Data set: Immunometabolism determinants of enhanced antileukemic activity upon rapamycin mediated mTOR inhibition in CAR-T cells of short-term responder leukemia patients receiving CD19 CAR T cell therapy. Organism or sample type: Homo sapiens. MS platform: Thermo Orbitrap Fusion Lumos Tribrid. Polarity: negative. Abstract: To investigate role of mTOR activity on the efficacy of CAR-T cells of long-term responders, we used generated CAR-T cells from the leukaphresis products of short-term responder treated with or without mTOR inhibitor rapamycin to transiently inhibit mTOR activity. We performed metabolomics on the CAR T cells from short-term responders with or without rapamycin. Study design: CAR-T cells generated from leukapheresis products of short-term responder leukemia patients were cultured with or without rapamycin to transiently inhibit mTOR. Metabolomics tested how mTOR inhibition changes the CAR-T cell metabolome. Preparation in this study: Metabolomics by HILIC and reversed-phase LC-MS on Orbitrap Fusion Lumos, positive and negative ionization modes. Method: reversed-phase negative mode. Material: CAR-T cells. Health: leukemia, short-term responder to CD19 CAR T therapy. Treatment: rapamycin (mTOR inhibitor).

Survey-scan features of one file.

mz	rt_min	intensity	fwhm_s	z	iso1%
760.336	1.00	2.5e5	5	-	-
915.795	1.00	2.4e5	5	-	-
1031.318	1.00	2.0e5	2	-	-
290.935	1.00	2.0e5	7	-	-
896.310	1.00	2.0e5	3	-	-
964.299	1.00	1.9e5	3	-	-
763.844	1.00	1.8e5	4	-	-
862.317	1.00	1.7e5	3	-	-
873.811	1.00	1.4e5	3	-	-
827.356	1.01	6.6e5	4	2	51
1030.815	1.01	5.8e5	4	-	-
1005.311	1.01	5.2e5	4	2	77
861.349	1.01	4.9e5	4	2	164
929.336	1.01	3.8e5	4	2	153
1242.764	1.01	3.3e5	3	-	-
1107.293	1.01	3.2e5	4	2	68
1030.133	1.01	3.0e5	4	-	-
316.931	1.01	2.6e5	6	-	-
997.325	1.01	2.5e5	3	2	123
794.330	1.01	2.4e5	4	-	-
1035.793	1.01	2.3e5	3	-	-
703.842	1.01	1.9e5	3	-	-
813.809	1.01	1.9e5	4	-	-
1140.784	1.02	6.3e5	4	-	-
1250.749	1.02	5.4e5	4	-	-
1284.745	1.02	5.3e5	4	1	34
1174.777	1.02	5.1e5	4	-	-
1132.797	1.02	5.0e5	4	-	-
1039.305	1.02	4.8e5	4	-	-
1081.285	1.02	4.2e5	4	2	135
895.342	1.02	4.0e5	5	-	-
1073.298	1.02	3.9e5	3	2	67
1052.795	1.02	3.8e5	2	-	-
1103.446	1.02	3.7e5	4	-	-
1352.731	1.02	3.7e5	4	-	-
1208.771	1.02	3.7e5	4	-	-
1058.120	1.02	3.5e5	4	-	-
1318.736	1.02	3.5e5	4	-	-
1098.801	1.02	3.4e5	3	-	-
1126.108	1.02	3.4e5	3	-	-
1007.471	1.02	3.3e5	2	-	-
156.975	1.02	3.2e5	8	-	-
1183.266	1.02	3.1e5	3	2	77
1075.459	1.02	3.1e5	2	-	-
1035.459	1.02	3.0e5	4	-	-
1217.260	1.02	2.9e5	4	2	95
1070.134	1.02	2.8e5	2	-	-
623.394	1.02	2.8e5	4	-	-
1310.751	1.02	2.8e5	2	-	-
1086.107	1.02	2.7e5	4	-	-
1103.780	1.02	2.6e5	4	-	-
1194.094	1.02	2.4e5	3	-	-
1120.782	1.02	2.3e5	3	-	-
1018.122	1.02	2.2e5	3	-	-
1058.789	1.02	1.8e5	4	-	-
1013.297	1.03	6.6e5	4	2	131
979.304	1.03	6.5e5	5	2	107
1047.291	1.03	5.0e5	4	2	91
596.885	1.03	4.6e5	4	-	-
1224.745	1.03	4.2e5	4	1	55
1108.770	1.03	3.9e5	3	-	-
1368.706	1.03	3.5e5	4	-	-
1326.725	1.03	3.2e5	4	-	-
631.381	1.03	3.2e5	4	2	90
963.331	1.03	3.0e5	4	-	-
1276.758	1.03	2.9e5	3	-	-
1394.711	1.03	1.8e5	3	-	-
1156.758	1.04	7.0e5	4	1	43
885.310	1.04	6.7e5	4	2	140
1021.284	1.04	6.2e5	4	2	90
1198.738	1.04	6.2e5	3	1	50
1190.752	1.04	5.8e5	4	1	61
1300.719	1.04	5.1e5	4	-	-
673.361	1.04	4.8e5	6	-	-
987.291	1.04	4.6e5	4	2	117
1258.739	1.04	4.5e5	4	-	-
1055.279	1.04	4.1e5	4	2	127
1138.739	1.04	4.0e5	3	-	-
1292.733	1.04	3.9e5	4	-	-
1089.273	1.04	3.8e5	4	2	98
1123.266	1.04	3.7e5	2	2	112
1157.261	1.04	3.6e5	4	2	84
1115.279	1.04	3.6e5	4	2	120
1266.725	1.04	3.2e5	4	-	-
1040.784	1.04	3.2e5	4	-	-
1063.445	1.04	2.9e5	4	3	131
450.908	1.04	2.8e5	6	-	-
266.932	1.04	2.7e5	4	-	-
1097.259	1.04	2.6e5	3	2	152
1182.084	1.04	2.5e5	3	-	-
1114.095	1.04	2.2e5	3	-	-
1206.726	1.04	2.2e5	3	-	-
1154.097	1.04	2.1e5	3	-	-
1225.247	1.04	2.0e5	4	2	113
1119.754	1.04	1.6e5	4	-	-
919.304	1.05	6.9e5	4	2	108
934.776	1.05	6.8e5	3	1	65
968.770	1.05	6.2e5	3	1	46
715.342	1.05	6.0e5	4	2	118
1002.764	1.05	5.8e5	3	1	74
